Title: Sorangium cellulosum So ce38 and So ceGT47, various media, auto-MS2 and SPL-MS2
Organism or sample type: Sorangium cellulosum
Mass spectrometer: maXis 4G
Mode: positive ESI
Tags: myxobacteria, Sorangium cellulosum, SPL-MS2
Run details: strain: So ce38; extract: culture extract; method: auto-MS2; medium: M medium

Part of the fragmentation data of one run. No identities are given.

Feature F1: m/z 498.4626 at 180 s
ProductMz, I(rel)
158.0935, 50
175.1189, 550
197.1289, 375
198.1322, 69
225.1226, 76
232.1647, 51
239.1509, 50
255.1455, 124
257.1606, 999
258.1651, 151
271.1760, 58
274.1873, 164
324.1920, 160
370.2428, 66
454.3139, 64
456.2800, 109
480.2932, 82
496.2863, 292

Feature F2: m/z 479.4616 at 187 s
ProductMz, I(rel)
183.1494, 999
184.1514, 122
211.1443, 645
212.1470, 64
235.1188, 68
249.1592, 217
253.1311, 78
269.1131, 499
270.1146, 57
277.1540, 98
278.1567, 53
284.1984, 58
371.2068, 47
374.2038, 260
375.2115, 55
382.1970, 122
392.1819, 56
477.2436, 75

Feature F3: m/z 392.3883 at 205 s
ProductMz, I(rel)
175.1208, 35
182.0810, 60
183.1497, 999
184.1538, 150
211.1447, 196
212.1474, 34
295.1654, 236
296.1698, 56
304.1745, 40
305.1492, 34
307.1768, 70
354.2108, 43

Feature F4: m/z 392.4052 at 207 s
ProductMz, I(rel)
182.0838, 53
183.1495, 999
184.1513, 61
211.1449, 151
295.1646, 148
296.1685, 59
340.1791, 57

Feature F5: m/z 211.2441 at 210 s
ProductMz, I(rel)
153.0676, 119
154.0740, 999
155.1557, 157
166.1227, 218
183.1498, 764
184.1557, 123
194.1186, 265

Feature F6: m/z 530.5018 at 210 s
ProductMz, I(rel)
158.0918, 59
175.1194, 78
211.1441, 46
212.1401, 57
230.1504, 54
231.1118, 130
237.1346, 62
244.1298, 60
255.1448, 999
256.1489, 139
272.1707, 141
319.0705, 42
338.2022, 41
402.2138, 64
483.2092, 46

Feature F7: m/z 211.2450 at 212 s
ProductMz, I(rel)
153.0670, 104
154.0744, 535
155.0822, 98
155.1550, 175
166.1217, 105
183.1494, 999
184.1531, 101
194.1195, 140
209.1277, 155

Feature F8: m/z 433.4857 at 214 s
ProductMz, I(rel)
173.0924, 999
174.0964, 122
187.1078, 55
211.1432, 201
233.1656, 349
234.1679, 95
245.1263, 62
255.0645, 351
256.0674, 86
305.1703, 60
320.1600, 146
341.1784, 69
379.2133, 60
427.7405, 58

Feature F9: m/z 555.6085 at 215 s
ProductMz, I(rel)
185.1650, 77
213.1600, 209
214.1637, 31
227.1022, 35
244.1293, 999
245.1325, 142
312.2277, 24
343.1975, 114

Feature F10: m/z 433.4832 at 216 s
ProductMz, I(rel)
173.0924, 999
174.0960, 164
175.1195, 75
213.1227, 45
219.1493, 51
233.1653, 393
234.1678, 156
245.1288, 53
255.0652, 50
261.1609, 124
262.1650, 52
320.1607, 309
321.1635, 113
414.2068, 49

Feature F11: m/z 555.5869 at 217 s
ProductMz, I(rel)
169.1343, 37
185.1649, 119
197.1290, 107
213.1239, 47
213.1595, 260
214.1620, 46
227.1032, 72
232.1296, 32
244.1297, 999
245.1330, 119
246.1311, 34
310.1747, 50
312.1548, 28
312.2286, 33
329.1809, 211
330.1834, 61
343.1969, 132
344.1981, 40

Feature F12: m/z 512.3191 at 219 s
ProductMz, I(rel)
175.1197, 79
197.1289, 57
203.1051, 37
211.1435, 72
213.1233, 163
214.1271, 37
229.1561, 34
270.1409, 34
271.1749, 121
272.1809, 41
279.1692, 34
378.1661, 34
400.7362, 39
433.2462, 55
434.2504, 39
452.2445, 32
496.3104, 31
512.3184, 999

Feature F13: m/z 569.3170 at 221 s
ProductMz, I(rel)
175.1189, 59
211.1444, 119
212.1416, 80
213.1244, 39
230.1510, 52
253.9984, 40
255.1451, 999
256.1482, 102
264.0553, 58
270.1238, 133
271.1276, 38
272.1723, 116
280.1070, 42
298.1175, 50
356.0662, 115
357.0681, 42
359.6953, 34
527.2578, 35

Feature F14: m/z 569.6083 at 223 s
ProductMz, I(rel)
175.1185, 61
212.1395, 53
213.1240, 66
230.1519, 63
255.1455, 999
256.1480, 137
257.1505, 23
270.1235, 140
271.1257, 23
272.1722, 136
273.1761, 32
298.1194, 51
299.1203, 33
379.2173, 32
527.2607, 58
528.2636, 31
551.2731, 36
552.2561, 24

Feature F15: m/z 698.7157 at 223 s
ProductMz, I(rel)
159.0922, 111
175.1187, 56
212.1391, 55
230.1475, 56
255.1453, 999
256.1477, 122
272.1719, 177
277.1186, 47
424.1968, 49
427.1600, 57
441.2240, 114
442.2309, 57
454.2337, 53
458.2499, 253
459.2531, 88
569.2815, 270
570.2838, 143
656.3011, 61

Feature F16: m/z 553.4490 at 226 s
ProductMz, I(rel)
166.0869, 268
209.0930, 57
211.1443, 129
213.1229, 80
231.1128, 535
232.1163, 73
244.1311, 55
249.1611, 215
250.1630, 45
260.1072, 41
277.1182, 901
277.1546, 999
278.1211, 194
278.1566, 207
340.1901, 48
343.1749, 41
345.1675, 43
551.2859, 47

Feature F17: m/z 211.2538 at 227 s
ProductMz, I(rel)
154.0755, 364
155.1560, 123
166.1245, 141
183.1497, 999
184.1524, 83
194.1183, 345
195.1218, 95
209.1296, 360

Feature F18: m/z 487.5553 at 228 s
ProductMz, I(rel)
201.1230, 214
211.1439, 999
212.1467, 127
213.1234, 58
217.1346, 93
229.1192, 109
231.1143, 75
245.1273, 84
249.1602, 102
261.1462, 167
261.1992, 69
277.1193, 178
277.1551, 536
291.1711, 86
310.1776, 62
320.1606, 267
371.2356, 59
485.3134, 94

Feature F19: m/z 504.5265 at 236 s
ProductMz, I(rel)
203.0829, 261
242.1852, 264
244.1272, 271
245.0924, 999
245.1323, 193
246.0952, 474
260.1991, 335
305.6754, 177
358.1703, 177
361.1490, 197
408.2076, 219
420.2665, 222
422.2621, 274
432.7384, 177
452.2787, 193
484.3081, 187
489.7321, 203
502.2591, 206

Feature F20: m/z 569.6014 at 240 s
ProductMz, I(rel)
197.1280, 70
199.1821, 69
205.0972, 91
206.1009, 52
226.1129, 51
227.1050, 65
227.1763, 167
235.1146, 60
244.1295, 999
245.1320, 198
324.1495, 85
325.1500, 54
343.1951, 167
405.2006, 42
532.2863, 55
567.2957, 44

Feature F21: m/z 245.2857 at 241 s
ProductMz, I(rel)
153.0663, 106
154.0751, 999
172.1120, 465
173.1160, 89
189.1379, 94
197.1299, 105
199.1204, 65
200.1064, 86
217.1332, 764
218.1378, 117
228.1020, 80

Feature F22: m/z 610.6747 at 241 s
ProductMz, I(rel)
156.0777, 48
207.1252, 40
217.1335, 36
231.1144, 28
235.1187, 277
236.1221, 35
245.1283, 66
253.1293, 999
254.1317, 143
352.1962, 44
358.1761, 32
455.2303, 30
592.2919, 28

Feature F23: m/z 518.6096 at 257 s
ProductMz, I(rel)
147.1130, 107
213.1241, 50
229.1186, 63
231.1132, 978
232.1157, 173
233.1640, 75
242.1854, 231
243.1697, 86
245.1299, 47
259.1070, 187
260.1971, 999
261.1995, 157
270.1825, 88
294.1820, 56
344.1970, 54
372.1908, 69
407.2652, 145
500.2838, 75

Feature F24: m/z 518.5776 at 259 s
ProductMz, I(rel)
183.1127, 128
187.1097, 87
211.1443, 70
217.1335, 71
225.1578, 75
231.1134, 700
232.1166, 168
233.1650, 71
242.1851, 150
257.0770, 92
259.1079, 247
260.1966, 999
261.2023, 127
344.1960, 76
354.1761, 95
373.1913, 71
407.2654, 83
500.2843, 91

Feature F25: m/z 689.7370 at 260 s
ProductMz, I(rel)
223.1089, 87
297.1560, 147
326.1828, 58
336.1665, 201
354.1768, 833
355.1801, 105
439.2660, 933
440.2680, 241
444.2224, 71
467.2594, 999
468.2645, 189
501.2440, 116
518.2979, 110
521.3073, 76
586.3327, 375
587.3373, 109
614.3286, 344
615.3334, 149

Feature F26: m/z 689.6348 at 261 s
ProductMz, I(rel)
297.1549, 263
354.1773, 940
355.1811, 147
439.2646, 901
440.2703, 216
444.2206, 221
467.2604, 999
468.2632, 362
473.2496, 131
546.3026, 135
586.3347, 511
587.3359, 186
614.3282, 437
615.3329, 167
627.8056, 133
671.3442, 127
686.3571, 180
686.3890, 143

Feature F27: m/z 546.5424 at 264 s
ProductMz, I(rel)
175.1186, 803
201.1226, 355
213.1250, 349
225.1590, 454
231.1124, 595
233.1479, 392
233.1659, 558
247.1126, 325
260.1603, 558
261.1598, 999
271.1762, 889
272.1759, 392
289.1561, 570
310.2121, 423
345.2227, 490
372.1929, 392
433.2215, 380
544.3115, 380

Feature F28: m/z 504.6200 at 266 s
ProductMz, I(rel)
173.0926, 272
174.0959, 42
175.0881, 38
183.1511, 47
185.1278, 71
203.0817, 114
223.1078, 46
242.1881, 48
245.0920, 999
246.0953, 184
260.1970, 250
261.1977, 45
286.1385, 73
320.1604, 194
330.1798, 59
331.1828, 59
358.1718, 39
486.2727, 70

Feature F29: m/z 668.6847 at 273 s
ProductMz, I(rel)
197.1311, 78
213.1242, 80
213.1601, 286
214.1624, 62
227.1048, 60
233.1289, 57
244.1303, 999
245.1332, 137
246.1326, 53
260.1963, 79
308.1586, 58
326.2444, 658
327.2477, 139
343.1957, 149
383.2265, 67
397.3143, 72
425.3100, 153
666.3929, 201

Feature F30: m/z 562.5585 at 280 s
ProductMz, I(rel)
187.1082, 999
188.1115, 72
201.1224, 168
203.1033, 134
217.1349, 89
229.1182, 429
233.1655, 72
235.1069, 101
245.1275, 60
263.1082, 58
277.1536, 63
330.1828, 119
334.1758, 592
335.1786, 116
376.1864, 91
388.1543, 102
396.1700, 62
473.2363, 65

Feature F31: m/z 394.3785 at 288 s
ProductMz, I(rel)
189.1025, 103
217.0993, 54
218.0812, 117
219.0880, 36
235.1079, 999
236.1123, 158
263.1028, 65
279.1704, 58
350.2105, 24
367.2153, 22
371.7173, 24
378.2363, 33

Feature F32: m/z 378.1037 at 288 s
ProductMz, I(rel)
166.0860, 164
185.1650, 999
186.1679, 115
213.1607, 124
219.1484, 81
233.1655, 82
235.1079, 68
236.1126, 62
257.1588, 51
265.1541, 219
266.1597, 73
279.1718, 166
288.2034, 57

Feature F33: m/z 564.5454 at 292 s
ProductMz, I(rel)
169.1331, 81
197.1285, 315
205.0963, 248
233.1288, 588
233.1662, 119
234.1322, 147
261.1231, 626
262.1270, 113
318.1814, 85
350.1735, 100
360.1914, 208
361.1947, 130
368.1609, 593
369.1648, 165
465.2127, 999
466.2155, 252
548.2898, 97
552.2767, 113

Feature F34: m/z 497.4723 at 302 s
ProductMz, I(rel)
166.0880, 90
207.1116, 232
213.1215, 63
217.0980, 73
217.1338, 999
218.1368, 255
235.1082, 251
245.1286, 390
246.1292, 131
253.1191, 268
254.1219, 86
268.1689, 66
332.1606, 260
333.1610, 68
382.1772, 105
400.1835, 140
401.1852, 85
479.7040, 67

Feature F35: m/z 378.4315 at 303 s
ProductMz, I(rel)
162.0904, 66
185.1638, 58
188.1446, 47
219.1493, 999
220.1542, 165
223.1063, 54
231.1694, 152
247.1441, 80
275.1753, 62

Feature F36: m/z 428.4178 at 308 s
ProductMz, I(rel)
166.0865, 53
169.1334, 47
189.1022, 94
197.1309, 48
199.1798, 37
218.0826, 119
227.1765, 58
235.1079, 999
236.1112, 140
245.0894, 63
263.1032, 61
313.1527, 82
314.1569, 40

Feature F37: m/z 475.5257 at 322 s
ProductMz, I(rel)
183.1503, 63
185.1647, 49
197.1273, 45
211.1458, 36
213.1209, 31
217.1346, 47
219.1489, 253
220.1506, 38
229.1552, 999
230.1579, 136
245.0968, 32
245.1288, 32
247.1439, 115
263.1386, 75
265.1545, 46
283.1443, 79
313.1548, 47
376.2233, 129

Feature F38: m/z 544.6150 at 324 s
ProductMz, I(rel)
173.0925, 999
174.0945, 105
197.1285, 126
217.1328, 63
225.1232, 76
233.1492, 33
245.1286, 92
279.1741, 32
286.1568, 33
313.1560, 37
320.1608, 377
321.1633, 93
360.6771, 32
372.1948, 57
489.5723, 36
489.8992, 34
494.9014, 45
495.9086, 35

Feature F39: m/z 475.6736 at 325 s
ProductMz, I(rel)
183.1499, 39
217.1347, 46
219.1484, 188
220.1516, 32
225.1230, 26
229.1549, 999
230.1581, 158
231.1684, 23
233.1633, 24
243.1338, 52
245.1297, 42
247.1435, 88
261.1588, 22
263.1375, 23
283.1465, 39
376.2210, 45

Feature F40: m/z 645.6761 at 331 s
ProductMz, I(rel)
187.1079, 408
188.1123, 51
207.1023, 61
211.1419, 60
219.1490, 201
220.1526, 52
228.1364, 48
247.1443, 968
248.1474, 171
300.1922, 142
301.1899, 62
328.2253, 56
346.2118, 999
347.2156, 209
431.3010, 92
459.2951, 178
460.2982, 63
643.3595, 57

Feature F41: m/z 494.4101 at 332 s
ProductMz, I(rel)
187.1446, 124
215.1376, 74
217.0803, 53
217.1343, 183
218.0808, 53
231.1703, 211
232.1754, 62
235.1079, 999
236.1108, 100
245.1299, 104
253.1199, 54
263.1025, 543
264.1057, 165
267.1481, 77
279.1703, 60
295.1419, 54
332.1586, 96
362.1699, 61

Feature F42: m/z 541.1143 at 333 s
ProductMz, I(rel)
185.1614, 88
211.1461, 72
213.1594, 103
217.1328, 187
245.1290, 162
249.1595, 999
250.1637, 150
263.1373, 81
265.1549, 339
266.1579, 80
277.1542, 722
278.1569, 128
283.1439, 147
295.1619, 104
310.2110, 85
328.2231, 87
376.2242, 78
387.2116, 81

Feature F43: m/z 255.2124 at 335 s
ProductMz, I(rel)
149.0240, 35
171.0813, 83
181.0648, 262
182.0697, 51
184.0538, 44
185.0589, 64
197.0609, 85
199.0757, 999
200.0787, 147
201.0809, 47
209.0601, 46
209.0729, 76
210.0657, 73
211.0728, 32
227.0703, 734
228.0728, 113
237.0548, 380
238.0583, 71

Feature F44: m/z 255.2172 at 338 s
ProductMz, I(rel)
181.0647, 302
199.0753, 999
200.0800, 139
226.0636, 131
227.0709, 703
228.0738, 182
237.0534, 429
238.0558, 126

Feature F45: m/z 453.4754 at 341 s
ProductMz, I(rel)
166.1229, 40
183.1491, 41
187.0861, 37
197.1287, 161
211.1433, 63
229.1191, 34
229.1544, 999
230.1594, 167
241.1318, 32
245.1870, 53
251.1532, 75
252.1138, 43
258.1600, 60
279.1484, 104
295.1570, 33

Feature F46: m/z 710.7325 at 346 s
ProductMz, I(rel)
240.1712, 149
268.1650, 82
339.2386, 53
351.2021, 250
352.2066, 73
379.1967, 480
380.1996, 154
429.2704, 51
464.2865, 999
465.2895, 311
466.2891, 63
492.2810, 785
493.2830, 225
563.3549, 185
564.3585, 78
591.3496, 274
592.3519, 88
692.3945, 57

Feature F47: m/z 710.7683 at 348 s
ProductMz, I(rel)
240.1708, 132
268.1659, 55
351.2024, 272
352.2064, 55
367.2345, 49
379.1976, 450
380.2000, 129
429.2693, 61
464.2866, 999
465.2880, 228
492.2812, 773
493.2844, 187
494.2853, 48
563.3538, 183
564.3571, 51
591.3491, 296
592.3532, 77
692.3956, 59

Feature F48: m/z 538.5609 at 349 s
ProductMz, I(rel)
169.1341, 457
170.1380, 61
183.1131, 90
197.1288, 713
198.1321, 118
211.1082, 67
225.1241, 56
231.1706, 149
234.1246, 75
308.1605, 847
309.1617, 150
328.2231, 999
329.2268, 213
379.2335, 243
380.2360, 63
407.2287, 121
464.2878, 89
492.2801, 96

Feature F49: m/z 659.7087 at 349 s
ProductMz, I(rel)
185.1644, 28
187.1080, 180
233.1650, 176
234.1675, 23
247.1452, 30
261.1602, 900
262.1626, 172
300.1917, 105
301.1957, 24
315.2072, 23
328.2245, 25
360.2281, 999
361.2305, 224
362.2341, 35
445.3160, 91
446.3170, 23
473.3107, 159
474.3131, 42

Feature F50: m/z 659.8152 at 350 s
ProductMz, I(rel)
187.1076, 185
211.1426, 38
233.1654, 156
234.1684, 37
261.1596, 999
262.1629, 189
263.1649, 30
300.1914, 119
315.2073, 36
360.2280, 923
361.2314, 186
405.7094, 37
445.3174, 67
473.3097, 153
474.3145, 48
506.2209, 43
506.5557, 30
506.8885, 37

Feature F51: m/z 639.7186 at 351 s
ProductMz, I(rel)
169.1341, 73
197.1281, 410
198.1331, 63
199.1421, 43
211.1442, 39
213.1605, 121
214.1623, 39
231.1711, 186
232.1735, 45
261.1586, 41
296.1978, 353
297.1997, 52
310.2126, 103
330.2393, 63
409.2806, 114
427.2909, 999
428.2937, 256
508.3460, 59

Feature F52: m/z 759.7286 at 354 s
ProductMz, I(rel)
187.1078, 169
215.1026, 230
230.1126, 135
309.1411, 157
328.1868, 128
358.2099, 125
362.1697, 999
363.1729, 228
425.2850, 193
427.2141, 130
461.2394, 825
462.2419, 377
465.2064, 185
482.2327, 337
537.3054, 128
555.3123, 121
574.3204, 269
613.3285, 153

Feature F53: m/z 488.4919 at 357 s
ProductMz, I(rel)
173.0203, 184
211.1433, 150
219.2103, 382
229.1818, 125
233.1649, 214
237.2215, 531
255.2320, 154
261.1587, 147
309.1450, 500
311.1620, 163
311.2578, 256
323.1615, 237
327.1557, 439
341.1712, 185
391.2236, 665
392.2260, 226
409.2343, 999
410.2351, 265

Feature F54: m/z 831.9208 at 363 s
ProductMz, I(rel)
229.1189, 145
244.1295, 383
245.1313, 47
247.1434, 67
331.1648, 39
357.2133, 107
360.2281, 57
376.1867, 900
377.1897, 218
447.2613, 63
475.2548, 999
476.2571, 293
477.2604, 58
489.2677, 42
560.3425, 44
588.3383, 370
589.3421, 130
590.3420, 45

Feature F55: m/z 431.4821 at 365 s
ProductMz, I(rel)
159.0926, 214
170.0599, 212
171.0627, 54
187.0866, 115
198.1276, 79
200.1431, 316
227.1540, 277
228.1531, 51
238.1273, 51
245.1848, 121
255.1492, 575
256.1512, 97
272.1760, 999
273.1795, 264
283.1424, 110
284.1460, 51
300.1710, 146
414.2389, 60

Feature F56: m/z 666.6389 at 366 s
ProductMz, I(rel)
226.0820, 62
229.1549, 999
230.1588, 110
280.1312, 48
297.1553, 327
298.1588, 65
325.1504, 488
326.1537, 91
342.2377, 80
410.2394, 69
438.2346, 133
439.2363, 50
506.2209, 286
506.5532, 200
506.8870, 265
507.2206, 140
507.5529, 122
507.8883, 64

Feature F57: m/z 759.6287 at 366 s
ProductMz, I(rel)
198.1121, 262
212.1028, 333
212.1390, 237
213.1072, 207
230.1134, 566
309.1450, 257
425.2867, 447
427.2175, 369
555.3125, 458
638.3493, 385
740.8150, 246
741.8083, 331
742.3129, 477
749.8207, 999
750.3211, 828
750.8215, 727
751.3191, 880
751.8170, 547

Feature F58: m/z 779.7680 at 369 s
ProductMz, I(rel)
244.0454, 45
244.1290, 999
245.1318, 98
310.2094, 58
338.2072, 261
339.2094, 65
343.1986, 151
409.2789, 237
410.2832, 50
437.2754, 417
438.2780, 177
508.3490, 57
536.3429, 167
537.3460, 45
758.8280, 55
759.3238, 43
760.3257, 52
777.3765, 134

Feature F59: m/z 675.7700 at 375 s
ProductMz, I(rel)
169.0977, 102
203.1399, 54
217.1339, 31
229.1183, 148
245.1285, 66
300.1916, 999
301.1951, 214
316.1656, 78
376.1861, 127
377.1906, 48
388.1494, 58
397.2080, 36
447.2596, 223
448.2614, 75
473.2378, 73
506.8911, 42
544.2753, 56
545.2787, 34

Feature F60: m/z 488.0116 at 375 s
ProductMz, I(rel)
166.0859, 62
197.1274, 120
216.1143, 52
217.1348, 64
225.1227, 42
229.1544, 999
230.1574, 117
231.1124, 275
231.1609, 40
244.1086, 92
265.1558, 176
300.1916, 117
324.1901, 48
356.1625, 40
376.1814, 43
447.2618, 45
467.2789, 49

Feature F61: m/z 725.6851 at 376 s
ProductMz, I(rel)
217.1320, 55
229.1157, 57
320.1715, 189
321.1756, 61
348.1662, 999
349.1693, 186
350.1734, 45
467.2398, 149
470.2045, 58
495.2334, 588
496.2369, 222
497.2387, 112
498.2386, 47
566.3046, 58
594.3018, 335
595.3041, 128
596.3115, 64
707.3864, 53

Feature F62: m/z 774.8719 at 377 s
ProductMz, I(rel)
187.1076, 129
201.1232, 35
219.1495, 34
229.1183, 194
247.1447, 65
300.1913, 92
331.1638, 49
360.2284, 34
376.1864, 999
377.1893, 170
378.1893, 29
447.2592, 70
475.2547, 815
476.2577, 243
477.2606, 39
560.3441, 29
588.3383, 201
589.3409, 91

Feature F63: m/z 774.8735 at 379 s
ProductMz, I(rel)
187.1081, 97
229.1183, 190
230.1217, 32
247.1440, 69
300.1913, 89
331.1650, 49
360.2285, 30
376.1867, 999
377.1891, 189
378.1918, 30
388.2221, 32
447.2587, 64
475.2550, 898
476.2571, 244
477.2585, 48
560.3434, 38
588.3375, 259
589.3408, 64

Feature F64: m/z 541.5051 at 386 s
ProductMz, I(rel)
201.1237, 61
233.1662, 75
235.1081, 999
236.1105, 108
257.1271, 56
263.1030, 476
264.1041, 76
267.1486, 82
279.1703, 778
280.1747, 118
295.1436, 64
365.1472, 91
410.1725, 71
497.7561, 64
501.5596, 62
502.2292, 81

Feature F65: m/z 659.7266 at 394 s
ProductMz, I(rel)
183.1487, 274
211.1437, 481
212.1488, 80
217.1343, 92
219.1483, 116
233.1612, 68
247.1432, 256
248.1463, 108
282.1805, 394
283.1853, 124
344.1948, 232
395.2658, 69
413.2748, 999
414.2794, 281
429.2480, 71
457.2796, 100
528.3152, 156
560.3381, 91

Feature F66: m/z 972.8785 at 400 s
ProductMz, I(rel)
274.1395, 457
275.1417, 66
340.1502, 90
387.2244, 163
459.2224, 165
486.7524, 51
487.2179, 788
488.2194, 291
489.2233, 53
558.2902, 220
559.2951, 49
586.2861, 999
587.2874, 301
588.2917, 79
671.3729, 77
699.3694, 435
700.3748, 190
701.3763, 46

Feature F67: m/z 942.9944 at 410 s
ProductMz, I(rel)
244.1292, 472
245.1325, 39
340.1500, 95
357.2125, 154
358.2155, 43
459.2226, 194
460.2267, 54
487.2178, 829
488.2202, 223
489.2254, 43
558.2902, 214
559.2928, 82
586.2862, 999
587.2887, 391
588.2916, 87
671.3739, 39
699.3704, 391
700.3739, 190

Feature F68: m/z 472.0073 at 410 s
ProductMz, I(rel)
169.0974, 189
201.1229, 86
211.1439, 60
219.1493, 142
227.0654, 114
233.1643, 85
244.1293, 999
245.1325, 170
247.1436, 231
261.1585, 243
282.1797, 56
312.1554, 240
340.1495, 342
341.1545, 68
357.2113, 119
360.2276, 141
459.2231, 166
460.2266, 62

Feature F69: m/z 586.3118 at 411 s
ProductMz, I(rel)
211.1483, 46
217.1320, 52
229.1546, 999
230.1581, 198
245.1271, 69
322.1751, 41
329.2209, 39
338.2025, 39
356.1596, 47
376.2213, 161

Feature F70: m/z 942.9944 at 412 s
ProductMz, I(rel)
244.1296, 382
245.1321, 51
340.1500, 114
357.2129, 195
459.2227, 197
460.2261, 41
487.2182, 754
488.2202, 183
489.2211, 47
558.2916, 177
559.2920, 76
586.2860, 999
587.2892, 293
588.2919, 62
671.3745, 54
699.3690, 349
700.3712, 117
701.3734, 41

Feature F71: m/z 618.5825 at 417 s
ProductMz, I(rel)
217.1337, 892
218.1376, 154
231.1119, 116
245.1287, 879
246.1310, 139
259.1089, 108
263.1388, 226
273.1229, 104
279.1685, 61
339.1633, 143
356.1599, 999
357.1624, 273
358.1674, 65
360.1912, 380
361.1949, 116
475.2331, 328
476.2368, 88
503.2256, 68

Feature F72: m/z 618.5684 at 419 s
ProductMz, I(rel)
217.1331, 866
218.1366, 123
231.1122, 154
232.1153, 48
235.1053, 59
245.1284, 743
246.1312, 102
259.1077, 130
263.1382, 196
273.1236, 145
328.1663, 59
356.1600, 999
357.1623, 196
360.1913, 501
361.1935, 138
475.2327, 199
476.2343, 156
503.2297, 78

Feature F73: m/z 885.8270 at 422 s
ProductMz, I(rel)
187.1082, 117
219.1485, 81
300.1906, 124
312.1548, 70
340.1499, 201
442.1949, 67
459.2227, 378
460.2280, 90
487.2170, 977
488.2207, 294
558.2912, 552
559.2930, 175
586.2859, 999
587.2880, 442
588.2909, 95
671.3792, 108
699.3677, 345
700.3718, 193

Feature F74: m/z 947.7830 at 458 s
ProductMz, I(rel)
161.0822, 84
161.1168, 101
239.0910, 75
245.1016, 198
253.1060, 370
253.1420, 87
254.1084, 108
257.1020, 171
271.1171, 755
272.1194, 98
285.1345, 95
289.1285, 229
303.1418, 141
307.1376, 253
321.1541, 999
321.1898, 202
322.1569, 160
431.1900, 149
